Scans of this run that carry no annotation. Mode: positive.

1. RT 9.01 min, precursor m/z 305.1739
m/e	abundance
95.0855	17
107.0856	20
109.0648	25
119.0854	16
133.1010	15
151.0754	24
159.1166	18
179.0704	16
227.1425	16
245.1532	28
259.1692	26
269.1535	17
287.1636	61
305.1736	100

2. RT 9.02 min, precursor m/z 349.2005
m/e	abundance
81.0699	39
93.0698	32
95.0854	32
105.0697	35
107.0857	31
121.1009	37
137.0957	31
145.1012	31
157.1010	35
185.0961	37
203.1066	34
313.1784	30
331.1900	56
349.1999	100

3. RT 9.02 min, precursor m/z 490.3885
m/e	abundance
81.0700	4
91.0540	5
93.0698	8
95.0855	6
105.0697	5
107.0855	6
110.0963	100
119.0855	4
184.0735	5
472.3780	24
490.3888	52

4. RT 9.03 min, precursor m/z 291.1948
m/e	abundance
119.0853	9
133.1010	11
171.1167	11
175.1115	15
203.1429	11
211.1478	8
213.1635	12
215.1429	9
229.1582	12
231.1391	8
231.1740	31
255.1738	17
273.1842	100
291.1946	45

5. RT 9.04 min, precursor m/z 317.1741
m/e	abundance
81.0699	10
107.0855	11
119.0854	9
133.1008	10
145.1008	10
157.1013	9
159.1166	10
161.0962	9
171.1169	12
257.1535	15
271.1688	17
299.1634	26
299.1992	11
317.1732	100

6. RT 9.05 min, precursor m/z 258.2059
m/e	abundance
81.0700	9
83.0856	7
95.0854	8
97.1011	6
107.0854	8
121.1011	6
163.1480	21
173.1324	8
180.1745	22
181.1585	10
198.1850	4
208.1694	6
226.1801	100

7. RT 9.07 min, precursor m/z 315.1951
m/e	abundance
107.0855	9
119.0855	13
133.1009	9
135.0805	9
145.1011	9
157.1012	8
159.1170	14
209.1323	12
241.0970	23
251.1795	19
269.1895	10
297.1491	9
297.1841	100
315.1945	76

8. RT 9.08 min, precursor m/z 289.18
m/e	abundance
109.0649	20
119.0854	16
145.1009	16
151.0754	27
173.0963	14
185.1324	16
187.1115	20
211.1480	15
213.1272	21
229.1581	21
231.1373	20
243.1742	22
271.1691	56
289.1791	100

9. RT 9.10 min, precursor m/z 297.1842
m/e	abundance
95.0855	9
107.0857	9
119.0854	15
145.1010	27
159.1165	23
191.1066	15
201.1633	19
205.1222	13
205.1586	20
219.1738	17
247.1690	100
251.1809	9
279.1969	18
297.1844	43

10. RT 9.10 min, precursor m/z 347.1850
m/e	abundance
95.0853	15
107.0855	18
119.0855	14
155.1064	23
157.1013	17
159.1171	18
171.1170	16
173.0959	14
255.1743	27
283.1689	31
301.1796	33
311.1620	29
329.1742	32
347.1842	100

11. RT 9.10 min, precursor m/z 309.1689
m/e	abundance
119.0854	3
161.0962	4
189.0910	3
191.1068	4
207.1015	7
217.1586	3
225.1115	3
231.1380	5
235.0962	3
245.1535	9
249.1117	11
277.1408	6
291.1587	82
309.1691	100

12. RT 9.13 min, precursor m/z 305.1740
m/e	abundance
107.0854	22
109.0647	27
121.1012	16
125.0960	22
133.1011	16
153.0910	45
163.0754	46
195.1014	67
205.1223	17
245.1535	20
247.1324	18
259.1691	20
287.1638	59
305.1735	100

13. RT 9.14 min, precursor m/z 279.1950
m/e	abundance
119.0855	16
145.1010	29
149.0232	30
159.1169	26
173.1323	15
191.1062	19
201.1635	25
205.1224	18
205.1583	17
219.1374	18
237.1270	27
247.1690	100
261.1476	24
279.1953	21

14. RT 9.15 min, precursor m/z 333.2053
m/e	abundance
95.0854	19
107.0855	17
109.0648	18
119.0852	22
121.1010	18
133.1010	17
145.1011	17
155.1066	16
171.1164	17
287.1998	21
297.1844	24
315.1577	20
315.1944	40
333.2054	100

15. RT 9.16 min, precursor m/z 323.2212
m/e	abundance
81.0701	20
93.0698	26
95.0854	43
97.0648	47
107.0856	25
109.1011	23
113.0959	55
119.0853	25
121.1010	29
133.1011	39
145.1013	23
147.1169	25
155.1064	100
305.1740	29

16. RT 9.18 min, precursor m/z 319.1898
m/e	abundance
105.0700	19
107.0856	27
109.1013	25
113.0596	22
119.0853	24
145.1012	21
157.1012	20
171.1165	23
175.1113	20
273.1844	25
283.1687	19
301.1430	19
301.1791	64
319.1895	100

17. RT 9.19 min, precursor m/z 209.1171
m/e	abundance
83.0491	12
84.9597	13
93.0698	7
97.0647	7
107.0855	8
109.0283	8
111.0439	29
125.0596	19
149.0960	8
153.0545	28
163.1117	15
181.1220	31
191.1064	26
209.1170	100

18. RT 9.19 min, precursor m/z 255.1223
m/e	abundance
111.0439	9
153.0545	15
181.1220	6
191.1064	8
209.1171	100
237.1119	30

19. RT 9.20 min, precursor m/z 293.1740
m/e	abundance
111.0440	8
149.0961	5
153.0545	14
163.0386	4
163.1115	6
181.0494	27
181.1220	5
191.1066	23
195.1014	6
209.1171	72
219.1016	12
237.1120	100
275.2002	8
293.1738	10

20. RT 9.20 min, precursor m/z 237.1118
m/e	abundance
83.0492	6
111.0439	22
125.0596	6
153.0545	23
163.1117	6
181.0494	6
181.1221	10
191.1065	18
195.1014	12
209.1171	100
237.1117	10

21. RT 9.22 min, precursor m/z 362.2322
m/e	abundance
81.0700	4
88.0393	6
91.0542	12
93.0701	4
105.0699	6
119.0856	6
129.0697	10
174.0911	44
175.0754	6
192.1017	100
210.1124	66
344.2237	16
345.1703	5
362.2348	33

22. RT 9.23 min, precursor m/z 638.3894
m/e	abundance
93.0696	4
184.0732	5
209.1172	29
237.1117	72
255.1219	29
293.1730	22
311.1845	100

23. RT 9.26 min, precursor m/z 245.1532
m/e	abundance
143.0855	21
145.1011	27
157.1010	23
159.1166	21
171.1168	21
173.0966	18
185.0964	18
185.1324	29
199.1481	24
203.1059	31
209.1534	100
227.1067	18
227.1427	25
245.1531	85

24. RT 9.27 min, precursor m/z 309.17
m/e	abundance
207.1014	16
263.1638	100
291.1586	97
309.1714	12

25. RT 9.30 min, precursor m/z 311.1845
m/e	abundance
111.0438	4
149.0960	5
153.0544	10
181.0494	4
181.1216	4
191.1062	9
209.1169	100
237.1118	77
255.1221	16
293.1758	6

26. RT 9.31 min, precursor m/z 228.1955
m/e	abundance
81.0699	41
83.0855	40
93.0697	13
95.0854	100
97.1010	31
109.1010	69
111.0803	11
119.0853	20
133.1009	23
147.1166	13
151.1480	13
175.1479	81
193.1583	34
228.1955	15

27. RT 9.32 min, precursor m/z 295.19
m/e	abundance
83.0855	11
85.0284	66
101.0232	31
133.1010	18
139.1115	23
161.0960	16
175.1115	32
179.1064	11
193.1220	30
203.1063	15
221.1170	100
239.1275	25
277.1795	14
295.1887	29

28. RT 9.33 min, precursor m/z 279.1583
m/e	abundance
85.0648	6
107.0853	6
119.0853	6
149.0231	9
149.0957	6
159.1167	7
177.0909	10
205.1220	14
219.1378	100
233.1530	6
247.1320	8
261.1484	9
261.1844	8
279.1583	17

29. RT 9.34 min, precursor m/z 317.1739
m/e	abundance
93.0697	13
95.0854	17
107.0854	16
119.0852	16
133.1009	16
145.1011	15
149.0963	12
157.1013	13
159.1170	13
197.1323	13
271.1689	16
299.1635	29
299.1997	19
317.1732	100

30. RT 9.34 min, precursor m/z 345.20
m/e	abundance
81.0700	6
93.0697	6
105.0698	6
107.0853	9
109.0649	6
109.1008	8
145.1006	7
157.1007	7
161.0959	7
165.0907	7
171.1158	7
327.1578	6
327.1949	10
345.2039	100

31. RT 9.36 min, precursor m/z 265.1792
m/e	abundance
107.0855	21
121.1009	22
133.1009	20
145.1011	32
159.1164	33
163.1118	21
189.1268	25
191.1060	21
201.1635	23
205.1219	33
219.1741	60
229.1584	47
247.1690	100
265.1793	98

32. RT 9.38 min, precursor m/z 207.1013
m/e	abundance
105.0697	16
107.0854	8
109.0647	7
119.0854	17
123.0803	7
133.1009	11
147.0803	22
147.1165	11
149.0957	10
151.0750	6
161.0958	14
161.1325	9
189.0906	100
207.1010	26

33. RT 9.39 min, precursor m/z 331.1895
m/e	abundance
95.0854	12
107.0854	18
119.0852	12
145.1012	14
157.1011	13
159.1165	13
171.1163	13
193.0857	14
267.1737	14
271.1688	18
285.1842	28
295.1688	12
313.1788	35
331.1890	100

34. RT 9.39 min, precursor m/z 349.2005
m/e	abundance
81.0698	41
93.0697	41
105.0699	41
107.0853	56
109.0647	47
109.1011	44
119.0855	63
121.1011	46
145.1009	49
155.1067	43
159.1165	44
189.1269	55
331.1890	76
349.2033	100

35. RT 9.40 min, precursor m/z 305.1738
m/e	abundance
95.0853	21
107.0853	24
109.0647	18
109.1009	18
121.1008	22
133.1010	18
145.1010	18
147.0801	19
159.1167	21
245.1528	33
259.1690	23
287.1634	44
287.1999	18
305.1733	100

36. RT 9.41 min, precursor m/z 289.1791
m/e	abundance
119.0855	18
145.1009	19
151.0750	32
157.1008	18
159.1167	21
161.0960	18
171.1168	24
185.1327	17
187.1116	18
229.1585	34
231.1379	19
243.1738	19
271.1686	55
289.1789	100

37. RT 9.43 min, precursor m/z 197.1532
m/e	abundance
81.0699	7
95.0853	67
99.0802	14
123.0802	88
141.0907	100
197.1530	16

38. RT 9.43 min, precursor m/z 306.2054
m/e	abundance
84.0807	20
95.0490	13
105.0697	13
107.0853	11
119.0854	12
126.0911	17
131.0853	13
133.1008	12
156.1019	21
161.0959	14
173.0959	12
187.1114	19
211.1475	13
229.1583	100

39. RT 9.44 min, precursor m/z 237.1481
m/e	abundance
119.0854	22
121.1010	19
131.0854	24
133.1009	19
135.1166	16
159.1166	97
161.1322	100
173.1323	15
177.1271	28
187.1116	19
191.1427	33
205.1220	91
219.1377	99
237.1475	37

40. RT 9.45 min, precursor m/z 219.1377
m/e	abundance
105.0698	3
119.0854	4
131.0853	5
145.1010	5
159.0806	4
159.1167	17
173.1322	6
177.0907	12
187.1114	10
190.0985	6
191.1427	6
201.1273	5
204.1144	9
219.1377	100

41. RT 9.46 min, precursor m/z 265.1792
m/e	abundance
107.0854	8
119.0854	10
121.1010	6
131.0854	8
145.1010	29
159.1166	31
163.1114	9
191.1064	20
201.1635	26
205.1221	16
219.1380	12
219.1734	10
247.1688	100
265.1801	22

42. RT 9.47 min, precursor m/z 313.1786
m/e	abundance
83.0493	17
107.0853	14
157.1007	11
169.1009	27
171.1169	13
183.1165	18
197.0958	12
211.1107	14
225.1639	15
229.1219	34
253.1585	38
267.1732	13
295.1676	24
313.1775	100

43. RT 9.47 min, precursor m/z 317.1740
m/e	abundance
81.0699	14
95.0853	15
105.0697	21
107.0854	17
109.1011	18
119.0853	21
133.1010	13
137.0960	15
145.1011	14
157.1011	14
271.1686	25
299.1634	34
299.1999	17
317.1735	100

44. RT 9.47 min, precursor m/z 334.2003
m/e	abundance
105.0697	7
143.0337	8
175.1476	6
227.1792	4
243.1740	8
253.1584	6
271.1689	14
281.1527	5
299.1631	16
317.1742	100

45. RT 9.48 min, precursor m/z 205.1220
m/e	abundance
105.0697	8
107.0854	4
117.0697	6
119.0855	9
131.0853	40
144.0931	6
145.1009	7
149.0959	9
159.1166	86
161.1324	7
163.0752	5
177.1269	9
187.1114	20
205.1220	100

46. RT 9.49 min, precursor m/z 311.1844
m/e	abundance
75.0440	8
95.0854	11
109.0646	12
145.1009	8
149.0962	7
153.0544	13
191.1065	7
193.1216	12
209.1168	100
237.1113	77
255.1219	15
261.1485	9
279.1584	11
293.1766	8

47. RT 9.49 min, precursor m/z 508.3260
m/e	abundance
86.0963	5
104.1068	100
132.1017	23
178.1071	5
508.3264	65

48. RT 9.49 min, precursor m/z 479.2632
m/e	abundance
121.0646	73
125.0595	73
135.0803	71
139.0751	45
149.0960	51
151.0751	49
173.0959	46
191.1064	100
195.1013	98
219.1740	92
279.1584	50
425.2317	51
443.2425	76
461.2513	79

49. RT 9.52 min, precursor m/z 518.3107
m/e	abundance
80.0495	29
82.0651	20
97.0647	30
140.0703	22
167.1059	4
194.1172	7
254.1389	5
327.1939	6
422.2690	9
440.2793	24
480.3448	5
482.2940	4
500.2999	61
518.3113	100

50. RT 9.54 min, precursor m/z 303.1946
m/e	abundance
95.0853	12
107.0853	13
123.0802	21
133.1010	15
145.1012	10
151.0753	27
157.1007	10
159.1165	10
161.0958	13
179.1062	14
189.1271	12
207.1380	15
285.1842	18
303.1945	100

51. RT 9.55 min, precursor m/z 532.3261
m/e	abundance
95.0491	6
97.0646	30
105.0699	6
109.0649	5
121.0649	5
121.1012	7
136.0757	8
147.0807	5
149.0961	5
154.0860	25
161.0967	8
464.1732	5
514.3148	73
532.3259	100

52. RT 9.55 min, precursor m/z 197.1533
m/e	abundance
81.0699	18
83.0855	19
95.0854	78
99.0802	12
109.1011	7
123.0802	79
135.1166	5
137.1323	53
141.0907	100
151.1479	9
155.1428	50
169.1582	5
179.1065	10
197.1531	27

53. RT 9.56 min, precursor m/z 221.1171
m/e	abundance
105.0696	13
119.0853	21
133.1009	32
145.1008	10
147.1168	14
151.0751	23
161.0958	20
161.1322	100
175.1114	16
179.1062	24
179.1424	10
189.1270	10
203.1422	13
221.1186	70

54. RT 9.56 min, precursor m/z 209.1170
m/e	abundance
84.9597	11
93.0697	8
107.0854	17
121.0646	7
121.1009	12
135.0801	10
135.1164	9
145.1007	8
149.0959	13
153.0907	18
163.1114	10
191.1063	100
191.1423	10
209.1168	22

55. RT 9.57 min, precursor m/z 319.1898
m/e	abundance
93.0696	25
107.0853	27
121.1009	29
133.1010	25
149.0962	23
157.1007	20
159.1165	25
261.1471	20
273.1841	30
283.1682	20
287.1618	20
301.1786	57
301.2153	21
319.1891	100

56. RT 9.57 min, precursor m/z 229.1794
m/e	abundance
81.0699	8
83.0855	8
95.0854	30
99.0802	4
123.0802	38
127.1112	4
137.1322	42
139.1116	5
141.0907	75
151.1480	7
155.1428	100
169.1584	21
197.1532	96

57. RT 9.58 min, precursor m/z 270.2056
m/e	abundance
81.0699	15
83.0855	100
97.1011	12
104.0704	8
139.1478	42
270.2064	6

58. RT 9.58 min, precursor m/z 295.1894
m/e	abundance
83.0855	8
85.0284	70
101.0231	33
133.1009	12
139.1115	19
161.0958	11
165.0545	10
175.1115	31
179.1061	9
193.1219	31
203.1063	14
221.1170	100
239.1273	20
295.1893	22

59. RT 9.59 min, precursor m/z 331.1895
m/e	abundance
81.0698	15
107.0853	16
109.1011	16
119.0855	18
121.1011	20
133.1013	16
135.0802	16
161.0952	20
169.1010	15
171.1165	19
271.1688	34
285.1841	31
313.1788	48
331.1883	100

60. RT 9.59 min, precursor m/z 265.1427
m/e	abundance
81.0698	13
95.0853	12
105.0698	13
119.0853	12
121.1011	14
145.1013	15
163.1115	12
173.0958	12
191.1064	100
205.1221	20
233.1174	15
247.1312	17
247.1684	19
265.1394	24

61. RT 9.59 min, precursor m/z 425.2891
m/e	abundance
81.0699	12
83.0491	10
93.0698	12
95.0490	33
95.0854	8
109.0646	10
109.1010	100
121.1009	10
123.1167	9
135.1167	9
151.1115	9
155.0700	30
159.1166	10
193.1584	15

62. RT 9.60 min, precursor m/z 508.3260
m/e	abundance
104.1068	100
132.1016	20
508.3264	69

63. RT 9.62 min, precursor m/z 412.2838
m/e	abundance
81.0698	34
93.0698	48
95.0854	33
96.0806	68
105.0697	38
107.0854	28
109.1009	28
112.0754	100
119.0854	49
121.1011	27
147.1166	48
159.1167	26
204.1020	32
394.2748	47

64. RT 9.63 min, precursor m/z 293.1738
m/e	abundance
107.0852	24
145.1007	30
149.0961	37
159.1171	25
191.1064	36
207.1011	36
209.1169	31
219.1371	30
233.1533	31
237.1118	48
247.1692	27
261.1480	100
275.1634	34
293.1740	57

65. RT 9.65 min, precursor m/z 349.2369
m/e	abundance
93.0696	50
95.0854	48
107.0855	57
111.0439	100
119.0855	53
121.1012	49
131.0854	47
133.1007	55
145.1009	62
173.1319	58
215.1787	63
239.1793	46
257.1892	55
331.1905	54

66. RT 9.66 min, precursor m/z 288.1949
m/e	abundance
88.0756	45
95.0854	3
106.0861	85
148.1118	22
167.1425	4
216.1380	13
227.2003	20
228.1380	5
242.1533	4
242.1899	5
270.1845	9
288.1950	100

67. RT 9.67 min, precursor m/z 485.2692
m/e	abundance
81.0700	4
85.1012	4
95.0854	8
109.1011	5
139.0153	34
213.0519	6
285.2416	100
405.2393	14
485.2712	7

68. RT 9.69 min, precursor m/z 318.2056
m/e	abundance
81.0699	7
119.0853	7
157.1009	5
163.1479	8
171.1164	17
181.1584	8
185.0958	10
186.1034	9
199.1112	16
227.1069	6
241.1585	6
255.1747	8
283.1686	100
301.1786	18

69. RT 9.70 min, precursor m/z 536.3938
m/e	abundance
83.0490	5
98.0963	6
206.1537	4
482.3625	41
500.3726	86
518.3831	50
536.3940	100

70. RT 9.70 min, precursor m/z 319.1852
m/e	abundance
81.0699	14
83.0491	35
83.0855	13
84.0443	71
86.0600	25
107.0854	28
115.0388	13
122.1087	39
123.1166	100
125.0959	56
139.1115	9
140.1192	13
170.1173	27
319.1890	12

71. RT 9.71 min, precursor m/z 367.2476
m/e	abundance
81.0699	22
83.0492	17
95.0490	11
95.0854	14
107.0853	12
109.1011	100
119.0854	17
121.1010	18
123.1166	13
133.1011	15
145.1011	11
159.1165	11
161.0960	11
181.0865	20

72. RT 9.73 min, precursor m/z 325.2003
m/e	abundance
107.0854	8
109.0650	8
127.0752	8
163.1115	11
181.1213	8
191.1065	12
209.1169	100
237.1118	86
251.1263	10
265.1794	29
269.1378	17
279.1960	24
293.1746	21
307.1904	41

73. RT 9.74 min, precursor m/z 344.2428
m/e	abundance
115.0388	24
119.0854	7
129.0909	11
133.1008	9
149.0960	12
175.1116	11
193.1223	10
225.1482	7
231.1739	7
249.1844	25
263.2001	22
277.1785	9
281.2105	100
309.2056	38

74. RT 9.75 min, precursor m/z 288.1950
m/e	abundance
106.0649	11
125.0959	38
146.0962	34
162.1275	23
164.1067	10
172.1117	9
200.1430	100
218.1537	55
232.1692	27
288.1950	31

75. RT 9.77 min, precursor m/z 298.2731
m/e	abundance
81.0699	9
83.0855	5
91.0541	5
93.0698	5
95.0854	11
109.1011	5
121.1012	5
137.0959	100
141.0544	8
179.1064	24
197.1170	7
250.2523	11
262.2530	6
280.2628	99

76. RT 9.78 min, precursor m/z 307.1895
m/e	abundance
95.0854	25
97.0646	27
107.0855	9
109.0648	14
113.0959	49
121.1008	9
145.1011	10
155.1064	100
159.1168	9
229.1582	9
249.1484	10
261.1849	28
289.1790	24
307.1890	22

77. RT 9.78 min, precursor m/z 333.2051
m/e	abundance
81.0701	18
93.0699	19
95.0854	19
107.0853	31
109.1011	20
119.0854	22
133.1010	21
135.0804	19
145.1011	19
149.1321	20
167.1428	20
287.1998	27
315.1953	41
333.2081	100

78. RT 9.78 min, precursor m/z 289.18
m/e	abundance
95.0854	27
109.1012	22
123.1168	23
135.0801	24
145.1011	22
151.1113	40
159.1168	22
168.1460	24
189.1276	23
229.1586	23
231.1376	22
243.1743	23
271.1688	53
289.1791	100

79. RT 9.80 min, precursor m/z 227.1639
m/e	abundance
93.0697	3
95.0854	10
109.1011	24
111.0803	13
125.0959	8
139.0752	25
149.1323	13
151.1480	10
153.0907	7
167.1429	12
169.1221	9
171.1014	28
195.1377	25
227.1638	100

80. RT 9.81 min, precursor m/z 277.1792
m/e	abundance
95.0851	13
107.0856	13
119.0852	16
121.1008	15
131.0855	12
133.1007	13
157.1015	13
159.1161	12
161.0960	12
175.1113	15
235.1686	69
245.1528	14
259.1688	20
277.1793	100

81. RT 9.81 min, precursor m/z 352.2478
m/e	abundance
81.0697	9
95.0855	12
107.0854	11
121.1011	7
142.9387	9
215.1429	18
285.1840	24
299.2003	8
303.1947	18
311.1255	18
317.1758	7
317.2104	100
335.1841	10
335.2210	63

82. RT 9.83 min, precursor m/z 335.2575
m/e	abundance
81.0700	64
85.1012	100
93.0697	61
95.0492	53
95.0853	76
105.0698	56
107.0852	77
109.1012	72
119.0854	59
121.1013	66
145.1013	60
159.1167	69
299.1998	52
317.2102	97

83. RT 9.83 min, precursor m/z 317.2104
m/e	abundance
95.0854	32
107.0853	29
109.0646	28
109.1009	27
119.0855	38
121.1011	28
133.1006	31
145.1008	27
163.1111	34
257.1526	25
285.1487	29
299.1637	27
299.1999	59
317.2104	100

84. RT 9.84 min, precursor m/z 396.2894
m/e	abundance
93.0698	28
95.0855	28
96.0807	100
105.0698	26
107.0853	34
109.1010	26
119.0857	55
121.1011	29
133.1011	26
136.0759	49
145.1009	25
159.1167	24
378.2793	27
396.2884	51

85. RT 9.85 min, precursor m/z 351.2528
m/e	abundance
93.0698	71
95.0855	69
105.0698	76
109.1009	73
119.0854	79
121.1010	70
133.1010	73
161.1323	100
175.1476	69
241.1954	76
259.2053	94
310.1764	74
333.2417	87
351.2521	80

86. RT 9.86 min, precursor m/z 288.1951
m/e	abundance
107.0854	5
122.0600	5
125.0959	21
146.0963	5
149.1323	5
167.1429	100
172.1118	12
185.1534	9
200.1431	66
204.1017	8
218.1538	37
242.1899	20
260.2004	21
288.1963	5

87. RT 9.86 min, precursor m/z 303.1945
m/e	abundance
95.0854	10
107.0854	9
109.1008	7
119.0854	8
123.0803	14
133.1011	9
147.1166	8
151.0751	21
159.1165	8
161.0959	10
189.1272	12
207.1375	12
285.1842	15
303.1946	100

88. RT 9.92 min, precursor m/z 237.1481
m/e	abundance
107.0853	6
109.0647	4
123.0801	6
127.0751	16
133.1008	4
135.0802	9
153.0907	48
163.0752	5
173.1322	14
175.1478	11
191.1426	12
209.1532	22
219.1377	32
237.1480	100

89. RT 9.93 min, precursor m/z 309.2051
m/e	abundance
95.0853	13
107.0853	10
109.1009	11
119.0854	14
121.1007	11
137.0594	12
147.1170	10
159.1167	10
175.1114	13
193.1219	19
197.0803	22
253.1429	100
291.1947	12
309.2096	21

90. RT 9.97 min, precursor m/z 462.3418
m/e	abundance
104.1068	94
132.1017	20
462.3418	100

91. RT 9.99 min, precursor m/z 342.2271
m/e	abundance
84.0807	10
149.0958	32
191.1062	19
201.1635	17
215.1426	8
219.1013	8
229.1584	46
247.1689	29
257.1530	26
275.1635	89
279.1948	100
293.1739	55
311.1844	21
325.2005	42
